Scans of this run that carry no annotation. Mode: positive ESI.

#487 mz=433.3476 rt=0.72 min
major (above 25% of base peak)	271.2139 / 289.2251
minor (below 25%)	69.0704 / 97.0632 / 115.0757 / 147.1208 / 243.2147 / 253.1976 / 301.2647

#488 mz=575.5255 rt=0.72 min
major (above 25% of base peak)	575.5267
minor (below 25%)	67.0542 / 69.0704 / 81.0732 / 83.0861 / 95.0865 / 97.1048 / 109.1053 / 111.1256 / 121.1077 / 123.1204 / 135.1198 / 137.0724 / 149.1374 / 177.1690 / 219.2201 / 237.2313 / 247.2465 / 265.2663 / 289.2299 / 341.3162 / 548.3505

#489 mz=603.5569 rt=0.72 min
major (above 25% of base peak)	603.5604
minor (below 25%)	67.0554 / 69.0716 / 71.0857 / 81.0732 / 83.0887 / 85.1017 / 95.0893 / 97.1048 / 107.0860 / 109.1038 / 111.1212 / 121.1031 / 123.1204 / 135.1182 / 149.1357 / 153.1301 / 163.1513 / 247.2487 / 265.2640 / 575.5301 / 576.3800

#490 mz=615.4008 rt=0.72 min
major (above 25% of base peak)	588.3859 / 603.5604
minor (below 25%)	109.1009 / 265.2594 / 352.1657 / 517.4234

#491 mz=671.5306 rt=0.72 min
major (above 25% of base peak)	385.2940 / 671.5367
minor (below 25%)	79.0599 / 80.0439 / 81.0706 / 91.0559 / 93.0691 / 95.0852 / 105.0726 / 107.0860 / 109.1023 / 119.0917 / 121.1062 / 123.1204 / 131.0891 / 133.1098 / 147.1191 / 203.1880 / 269.2317 / 352.1552 / 588.3791 / 644.4610

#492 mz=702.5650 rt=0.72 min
major (above 25% of base peak)	503.3175 / 671.5477 / 702.5664
minor (below 25%)	40.0554 / 50.9592 / 68.9105 / 89.0661 / 122.9116 / 131.0763 / 133.0887 / 144.9825 / 161.1220 / 175.0987 / 177.1185 / 265.1725 / 282.2882 / 315.2993 / 385.2940 / 415.2704 / 459.2946 / 590.5901 / 685.5319

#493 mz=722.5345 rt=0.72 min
major (above 25% of base peak)	705.5048 / 722.5387
minor (below 25%)	71.0869 / 85.1043 / 87.0431 / 89.0647 / 131.0730 / 133.0903 / 175.1042 / 177.1203 / 211.1433 / 219.1286 / 221.1470 / 247.2090 / 265.1770 / 291.2434 / 309.2026 / 317.2663 / 335.2676 / 353.2293 / 397.2529 / 579.3597

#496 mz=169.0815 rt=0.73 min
major (above 25% of base peak)	113.0330 / 144.0533 / 169.0832
minor (below 25%)	54.0371 / 70.9980 / 72.0046 / 80.0502 / 81.0479 / 82.0327 / 85.0136 / 86.0195 / 96.0482 / 98.0488 / 99.0295 / 106.0414 / 110.0645 / 112.0252 / 115.0561 / 126.0443 / 142.0665

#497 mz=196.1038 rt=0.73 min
major (above 25% of base peak)	91.0573 / 119.0518 / 136.0805 / 137.0642
minor (below 25%)	107.0525 / 109.0656 / 118.0679

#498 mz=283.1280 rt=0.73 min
major (above 25% of base peak)	91.0559 / 119.0534 / 136.0788 / 137.0659
minor (below 25%)	55.0532 / 69.0354 / 81.0365 / 93.0732 / 108.0874 / 109.1009 / 118.0786 / 120.0614 / 151.0831

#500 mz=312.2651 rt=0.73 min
major (above 25% of base peak)	55.0532 / 67.0543 / 70.0656 / 81.0719 / 83.0874 / 106.0877 / 123.1220 / 140.1483 / 180.1463 / 198.1553 / 232.1032 / 288.2986
minor (below 25%)	57.0735 / 58.0748 / 59.0514 / 69.0704 / 71.0822 / 73.0302 / 84.0484 / 95.0893 / 96.0813 / 111.1168

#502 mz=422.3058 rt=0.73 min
major (above 25% of base peak)	256.2728 / 261.0328 / 422.3080
minor (below 25%)	115.0591 / 149.0276 / 193.0549 / 197.0668 / 257.1104 / 273.0988 / 274.1030 / 274.2869 / 355.0834

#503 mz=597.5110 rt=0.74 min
major (above 25% of base peak)	311.2646 / 597.5094
minor (below 25%)	67.0543 / 71.0869 / 81.0732 / 95.0893 / 109.1038 / 119.0902 / 121.1031 / 129.0712 / 131.0908 / 135.1247 / 145.1061 / 147.1225 / 149.1409 / 173.1385 / 201.1638 / 203.1901 / 237.2226 / 256.2683 / 313.2936 / 422.3051

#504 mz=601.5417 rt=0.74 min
major (above 25% of base peak)	601.5424
minor (below 25%)	55.0553 / 67.0577 / 69.0704 / 81.0719 / 83.0887 / 95.0879 / 97.1034 / 109.1038 / 111.1197 / 121.1062 / 123.1204 / 135.1182 / 245.2331 / 263.2445 / 265.2640 / 311.2671 / 313.2812 / 319.2696 / 339.3070 / 574.3642 / 597.4991

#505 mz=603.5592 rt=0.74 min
major (above 25% of base peak)	603.5604
minor (below 25%)	67.0543 / 69.0716 / 81.0719 / 83.0874 / 95.0893 / 97.1034 / 109.1053 / 111.1197 / 121.1047 / 123.1189 / 135.1198 / 149.1357 / 247.2510 / 265.2640 / 601.5424

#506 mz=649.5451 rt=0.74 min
major (above 25% of base peak)	603.5604 / 649.5444
minor (below 25%)	265.2640

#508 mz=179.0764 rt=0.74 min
major (above 25% of base peak)	43.0038 / 68.0499 / 71.0276 / 79.0586 / 91.0572 / 93.0460 / 98.9847 / 107.0539 / 118.0418 / 119.0532 / 120.0675 / 121.0365 / 122.0638 / 122.8460 / 123.0891 / 123.8355 / 124.8746 / 136.0705 / 137.0690 / 160.1066 / 161.1165 / 164.0481

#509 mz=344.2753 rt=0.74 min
major (above 25% of base peak)	69.0704 / 81.0706 / 83.0860 / 87.0286 / 95.0892 / 97.1033 / 240.2777 / 298.2691 / 344.2743
minor (below 25%)	55.0563 / 57.0692 / 58.9962 / 67.0565 / 71.0880 / 73.0145 / 76.0218 / 101.0436 / 109.1022 / 116.0576 / 255.2207 / 281.2405 / 327.2486

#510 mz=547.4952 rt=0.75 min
major (above 25% of base peak)	547.4913
minor (below 25%)	67.0576 / 69.0715 / 79.0573 / 81.0693 / 83.0873 / 85.0666 / 93.0717 / 95.0864 / 97.1019 / 107.0873 / 109.1022 / 111.1196 / 121.1030 / 123.1172 / 135.1213 / 137.1332 / 149.1338 / 209.1974 / 219.2157 / 237.2289 / 265.2637

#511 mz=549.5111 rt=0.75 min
major (above 25% of base peak)	549.5123
minor (below 25%)	57.0713 / 67.0565 / 69.0704 / 71.0868 / 81.0718 / 83.0873 / 85.1042 / 95.0878 / 97.1033 / 109.1037 / 111.1196 / 121.1045 / 123.1187 / 135.1213 / 137.1332 / 211.2125 / 219.2178 / 237.2310 / 239.2462 / 265.2592 / 547.4946

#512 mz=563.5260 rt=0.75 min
major (above 25% of base peak)	549.5090 / 563.5294
minor (below 25%)	81.0718 / 83.0899 / 95.0892 / 109.1037 / 239.2462 / 265.2546

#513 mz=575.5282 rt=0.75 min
major (above 25% of base peak)	575.5295
minor (below 25%)	55.0552 / 67.0565 / 69.0715 / 81.0706 / 83.0873 / 95.0878 / 97.1033 / 107.0902 / 109.1022 / 111.1196 / 121.1014 / 123.1219 / 135.1213 / 137.1348 / 149.1390 / 163.1511 / 219.2157 / 237.2289 / 247.2463 / 265.2614 / 563.5294

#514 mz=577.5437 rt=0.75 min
major (above 25% of base peak)	577.5406
minor (below 25%)	57.0713 / 67.0542 / 69.0704 / 71.0868 / 81.0718 / 83.0860 / 85.1029 / 95.0878 / 97.1033 / 109.1037 / 111.1196 / 121.1045 / 123.1187 / 135.1213 / 137.1365 / 149.1373 / 239.2462 / 247.2507 / 265.2614 / 575.5261

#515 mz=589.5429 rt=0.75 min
major (above 25% of base peak)	577.5406
minor (below 25%)	265.2637 / 589.5483

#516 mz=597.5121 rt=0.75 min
major (above 25% of base peak)	311.2742 / 313.2883 / 589.5449 / 597.5190
minor (below 25%)	67.0576 / 79.0548 / 81.0706 / 85.1003 / 91.0531 / 93.0704 / 95.0864 / 97.1047 / 109.1096 / 119.0931 / 121.1076 / 123.1172 / 133.1064 / 135.1213 / 203.1858 / 237.2310 / 251.2511 / 562.3823

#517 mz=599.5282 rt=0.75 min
major (above 25% of base peak)	313.2858 / 599.5235
minor (below 25%)	57.0681 / 71.0868 / 79.0561 / 81.0706 / 83.0886 / 85.0679 / 91.0612 / 93.0744 / 95.0878 / 97.1074 / 109.1051 / 121.1045 / 123.1234 / 133.1080 / 135.1213 / 161.1343 / 165.1732 / 203.1838 / 239.2397 / 597.5018

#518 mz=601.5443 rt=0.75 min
major (above 25% of base peak)	601.5451
minor (below 25%)	55.0532 / 57.0703 / 67.0542 / 69.0704 / 71.0880 / 81.0706 / 83.0899 / 91.0518 / 93.0744 / 95.0878 / 97.1074 / 109.1037 / 121.1045 / 123.1187 / 135.1229 / 239.2397 / 245.2350 / 263.2465 / 265.2614 / 313.2833 / 599.5338

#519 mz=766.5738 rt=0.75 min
major (above 25% of base peak)	577.5373 / 766.5640
minor (below 25%)	133.0918 / 601.5554 / 749.5313

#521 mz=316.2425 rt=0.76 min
major (above 25% of base peak)	69.0692 / 87.0299 / 95.0878 / 212.2473 / 270.2378
minor (below 25%)	55.0563 / 57.0735 / 58.9962 / 67.0565 / 72.0832 / 76.0255 / 81.0718 / 83.0873 / 86.0976 / 97.1074 / 101.0479 / 106.0905 / 109.1037 / 111.1211 / 227.1940 / 299.2165 / 316.2404

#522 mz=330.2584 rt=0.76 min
major (above 25% of base peak)	67.0565 / 69.0727 / 81.0731 / 86.0976 / 95.0864 / 226.2608 / 284.2583 / 330.2605
minor (below 25%)	55.0552 / 57.0703 / 58.9973 / 71.0880 / 76.0231 / 83.0886 / 87.0286 / 88.0410 / 97.1033 / 98.9847 / 101.0465 / 109.1037 / 146.1234 / 157.1366

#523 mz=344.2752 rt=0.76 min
major (above 25% of base peak)	69.0704 / 76.0218 / 81.0718 / 83.0886 / 87.0273 / 95.0878 / 240.2755 / 298.2691 / 344.2743
minor (below 25%)	55.0542 / 57.0713 / 58.9962 / 67.0565 / 71.0892 / 91.0572 / 97.1033 / 101.0479 / 105.0048 / 109.1007 / 120.0813 / 255.2229 / 327.2511

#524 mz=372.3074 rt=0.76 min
major (above 25% of base peak)	83.0873 / 87.0273 / 95.0878 / 268.3098 / 326.3035 / 372.3044
minor (below 25%)	55.0542 / 57.0724 / 69.0692 / 71.0892 / 76.0218 / 81.0756 / 85.1003 / 97.1019 / 101.0422 / 109.1007 / 240.2733 / 283.2545 / 298.2740 / 309.2814 / 344.2743 / 355.2763

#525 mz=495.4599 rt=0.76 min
major (above 25% of base peak)	71.0856 / 95.0851 / 495.4593
minor (below 25%)	57.0724 / 67.0576 / 69.0727 / 72.0797 / 81.0706 / 83.0886 / 85.1029 / 88.0397 / 97.1047 / 109.1051 / 111.1240 / 123.1219 / 137.1348 / 183.1825 / 211.2105 / 239.2527 / 268.3075 / 326.2959 / 372.3044

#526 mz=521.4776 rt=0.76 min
major (above 25% of base peak)	521.4780
minor (below 25%)	57.0713 / 67.0553 / 69.0704 / 71.0868 / 81.0718 / 83.0873 / 85.1029 / 95.0878 / 97.1033 / 109.1022 / 111.1196 / 121.1061 / 123.1156 / 135.1197 / 137.1365 / 149.1356 / 183.1825 / 209.1994 / 211.2105 / 237.2267 / 239.2440

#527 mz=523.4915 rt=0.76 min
major (above 25% of base peak)	521.4683 / 523.4889
minor (below 25%)	57.0703 / 67.0576 / 69.0680 / 71.0868 / 81.0744 / 82.0720 / 83.0899 / 85.1029 / 95.0878 / 97.1019 / 99.1217 / 109.1037 / 111.1211 / 113.1375 / 123.1203 / 137.1381 / 141.1715 / 151.1555 / 211.2125 / 239.2440

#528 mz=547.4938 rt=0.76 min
major (above 25% of base peak)	547.4979
minor (below 25%)	57.0713 / 67.0553 / 69.0715 / 79.0573 / 81.0744 / 83.0873 / 85.1029 / 95.0905 / 97.1047 / 107.0873 / 109.1037 / 111.1196 / 121.1014 / 123.1234 / 135.1197 / 137.1348 / 209.1974 / 219.2137 / 237.2332 / 265.2592 / 523.4954

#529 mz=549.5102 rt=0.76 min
major (above 25% of base peak)	549.5090
minor (below 25%)	57.0713 / 67.0542 / 69.0715 / 71.0868 / 81.0731 / 83.0873 / 85.1029 / 95.0878 / 97.1019 / 109.1051 / 111.1166 / 121.1030 / 123.1219 / 135.1197 / 137.1365 / 211.2146 / 219.2157 / 237.2332 / 239.2440 / 265.2592 / 547.4913

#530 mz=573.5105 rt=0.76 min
major (above 25% of base peak)	549.5090 / 573.5084
minor (below 25%)	55.0532 / 81.0706 / 83.0899 / 97.1033 / 105.0725 / 109.0993 / 123.1203 / 135.1197 / 161.1397 / 211.2186 / 237.2332 / 239.2506

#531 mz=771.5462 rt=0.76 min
major (above 25% of base peak)	195.0103 / 771.5487
minor (below 25%)	151.1486 / 553.4661 / 573.5050 / 577.5373 / 599.5338 / 753.4764

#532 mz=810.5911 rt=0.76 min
major (above 25% of base peak)	810.5910
minor (below 25%)	69.0330 / 87.0456 / 89.0620 / 131.0777 / 133.0902 / 147.0849 / 155.0717 / 175.1022 / 177.1183 / 195.0044 / 221.1426 / 235.1403 / 241.1259 / 255.1601 / 265.1722 / 291.2408 / 311.2742 / 397.2497 / 621.5734 / 771.5448 / 793.5522

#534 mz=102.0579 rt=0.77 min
major (above 25% of base peak)	56.0525 / 74.0268
minor (below 25%)	44.0515 / 46.0302 / 60.0447 / 84.0457 / 85.0317

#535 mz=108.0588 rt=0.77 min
major (above 25% of base peak)	81.0465
minor (below 25%)	54.0350

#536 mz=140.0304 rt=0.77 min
major (above 25% of base peak)	81.0465
minor (below 25%)	40.9543 / 42.0324 / 44.0478 / 46.0645 / 47.0117 / 53.0396 / 54.0391 / 55.0188 / 57.0310 / 67.0335 / 68.0174 / 69.0120 / 70.0432 / 74.1005 / 77.0398 / 79.0461 / 93.0460 / 94.0492 / 95.0248 / 96.0454 / 140.0284

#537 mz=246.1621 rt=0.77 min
major (above 25% of base peak)	55.0542 / 58.9952 / 67.0554 / 69.0704 / 76.0243 / 81.0706 / 83.0861 / 86.9932 / 101.0437 / 105.0034 / 142.1635 / 200.1543
minor (below 25%)	57.0713 / 73.0121 / 74.0074 / 79.0549 / 88.0239 / 95.0878 / 97.1033 / 99.0266 / 116.0576 / 229.1344

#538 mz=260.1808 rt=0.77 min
major (above 25% of base peak)	58.9952 / 72.0844 / 81.0744 / 87.0273 / 144.0853 / 156.1815
minor (below 25%)	41.0397 / 55.0542 / 57.0724 / 67.0565 / 69.0704 / 76.0231 / 82.0644 / 83.0873 / 88.0226 / 95.0878 / 97.1102 / 101.0465 / 104.9990 / 116.0546 / 142.1669 / 214.1701

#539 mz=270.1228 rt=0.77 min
major (above 25% of base peak)	242.1286 / 252.1118 / 270.1247
minor (below 25%)	91.0572 / 105.0379 / 123.0689 / 137.0855 / 138.0597 / 150.0621 / 151.0657 / 164.0751 / 212.1143 / 223.1031 / 224.1161

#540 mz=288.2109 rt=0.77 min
major (above 25% of base peak)	44.0506 / 55.0553 / 67.0542 / 69.0704 / 81.0718 / 83.0873 / 86.0990 / 87.0286 / 95.0892 / 104.0722 / 106.0891 / 184.2112 / 242.2030 / 270.1223 / 270.2910 / 271.1859
minor (below 25%)	58.9941 / 71.0856 / 76.0243 / 88.0780 / 101.0423 / 102.0932

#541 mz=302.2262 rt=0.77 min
major (above 25% of base peak)	55.0553 / 57.0724 / 58.9952 / 67.0554 / 69.0727 / 72.0821 / 74.0630 / 81.0731 / 83.0861 / 86.0990 / 87.0286 / 88.0767 / 95.0892 / 106.0891 / 109.1052 / 184.2073 / 198.2264 / 242.2030 / 249.1926 / 256.2231 / 270.2864 / 288.2983

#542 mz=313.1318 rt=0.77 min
major (above 25% of base peak)	313.1342
minor (below 25%)	57.0342 / 67.0542 / 69.0727 / 71.0892 / 81.0731 / 83.0886 / 91.0559 / 93.0718 / 95.0878 / 105.0466 / 109.1037 / 119.0824 / 121.0999 / 135.1164 / 136.0672 / 143.0816 / 147.1224 / 154.0513 / 257.1170 / 261.1938 / 295.2309

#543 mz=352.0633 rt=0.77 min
major (above 25% of base peak)	125.0207 / 154.0479 / 313.1267
minor (below 25%)	69.0704 / 81.0718 / 91.0572 / 93.0704 / 95.0878 / 109.1067 / 118.0693 / 119.0747 / 130.0645 / 136.0803 / 147.1190 / 160.0480 / 200.0549

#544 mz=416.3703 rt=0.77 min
major (above 25% of base peak)	202.1155 / 256.2726 / 416.3677
minor (below 25%)	67.0554 / 69.0716 / 71.0880 / 81.0681 / 86.0976 / 88.0411 / 89.0620 / 91.0572 / 95.0851 / 104.0708 / 106.0529 / 107.0888 / 111.0485 / 120.0921 / 121.1077 / 123.1250 / 145.0569 / 154.0461 / 216.1305

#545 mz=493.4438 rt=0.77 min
major (above 25% of base peak)	71.0856 / 72.0821 / 81.0731 / 86.0976 / 89.0580 / 95.0864 / 97.1047 / 109.0788 / 116.0743 / 131.0858 / 133.0919 / 135.1213 / 155.0122 / 221.0842 / 313.2884 / 339.3015 / 385.1255 / 416.2501 / 416.3820 / 475.3102 / 475.4205 / 476.1562

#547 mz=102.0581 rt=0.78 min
major (above 25% of base peak)	43.0213 / 44.0515 / 56.0504 / 74.0268
minor (below 25%)	41.0415 / 42.0361 / 46.0330 / 52.9966 / 60.0469 / 81.9066 / 82.0377 / 84.0470 / 85.0343 / 102.0591

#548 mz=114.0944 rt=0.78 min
major (above 25% of base peak)	41.0406 / 42.0361 / 43.0158 / 44.0142 / 55.0553 / 74.0219 / 79.0586 / 114.0948
minor (below 25%)	49.9251 / 54.0339 / 56.0546 / 57.9239 / 58.9477 / 61.0771 / 69.0739 / 70.0656 / 75.0143 / 77.0361 / 78.0397 / 80.0551 / 82.0466 / 86.0677

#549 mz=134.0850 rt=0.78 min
major (above 25% of base peak)	56.0514 / 74.0618
minor (below 25%)	57.0342 / 60.0469

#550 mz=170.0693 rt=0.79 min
major (above 25% of base peak)	56.0504 / 57.0331 / 74.0618 / 93.0569 / 116.0486 / 123.0814 / 128.0528 / 139.0506 / 143.0631 / 153.0500
minor (below 25%)	41.0406 / 42.0424 / 55.0542 / 58.0523 / 58.9919 / 70.0526 / 81.0478 / 89.0408 / 95.0632 / 96.0482 / 97.0535 / 155.0857

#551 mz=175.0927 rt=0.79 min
major (above 25% of base peak)	130.0677 / 132.0466
minor (below 25%)	77.0398 / 103.0568 / 104.0536 / 157.0785 / 158.0664

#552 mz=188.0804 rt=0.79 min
major (above 25% of base peak)	99.0280 / 139.0506 / 140.0583 / 152.0588 / 170.0713
minor (below 25%)	44.0506 / 56.9058 / 58.9984 / 65.0429 / 70.0667 / 72.0809 / 79.0561 / 81.0478 / 82.0542 / 84.0470 / 85.0109 / 86.0246 / 87.0273 / 106.0384 / 107.0757 / 130.0693 / 132.0482

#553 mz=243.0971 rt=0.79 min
major (above 25% of base peak)	172.0933 / 198.0741 / 243.0962
minor (below 25%)	91.0572 / 145.0789 / 170.0750 / 200.0907

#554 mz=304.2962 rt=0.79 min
major (above 25% of base peak)	57.0713 / 74.0594 / 85.1030 / 106.0891 / 122.0871 / 198.0681 / 243.0962 / 256.2681 / 304.2968
minor (below 25%)	43.0526 / 56.0493 / 58.0651 / 60.0469 / 69.0692 / 71.0880 / 83.0899 / 86.0990 / 88.0780 / 118.0968 / 170.0731 / 172.0933 / 286.2902

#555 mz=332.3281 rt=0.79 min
major (above 25% of base peak)	270.2910 / 284.3033 / 332.3275
minor (below 25%)	56.0493 / 57.0713 / 58.0641 / 60.0458 / 70.0667 / 71.0904 / 72.0809 / 74.0606 / 85.1042 / 86.1016 / 88.0780 / 102.0975 / 104.0708 / 118.0892 / 122.0824 / 146.1235 / 256.2748 / 304.2968 / 314.3166

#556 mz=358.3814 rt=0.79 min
major (above 25% of base peak)	358.3825
minor (below 25%)	45.0363 / 57.0724 / 70.0644 / 72.0844 / 87.0443 / 88.0754 / 89.0647 / 97.0992 / 102.0932 / 102.8757 / 105.9733 / 106.0905 / 111.8883 / 131.0697 / 175.1041 / 270.2817 / 284.3128 / 314.3589 / 332.3275 / 340.3741 / 341.1031

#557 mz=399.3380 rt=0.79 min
major (above 25% of base peak)	353.3770 / 358.3718
minor (below 25%)	58.0501 / 63.9718 / 81.0718 / 85.0991 / 86.0963 / 106.0949 / 129.0519 / 131.0810 / 132.1096 / 149.1047 / 175.1041 / 193.0957 / 211.2085 / 216.0706 / 219.1867 / 225.9375 / 233.1512 / 241.1630 / 252.2657 / 381.3206

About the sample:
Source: Homo sapiens
Instrument: ABI Sciex 6600 TripleTOF
Preparation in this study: Cells extracted with acetonitrile:methanol:water 2:2:1 with labeled internal standards, homogenized, sonicated, dried, reconstituted in 50% acetonitrile; HILIC (BEH Amide) UPLC with TripleTOF 6600 IDA, positive mode.
Sample: material: breast cancer cells; genotype: wild type; strain: MCF-7; chromatography: Reversed phase; ACQUITY UPLC BEH Amide (100 x 2.1mm,1.7um)
Project: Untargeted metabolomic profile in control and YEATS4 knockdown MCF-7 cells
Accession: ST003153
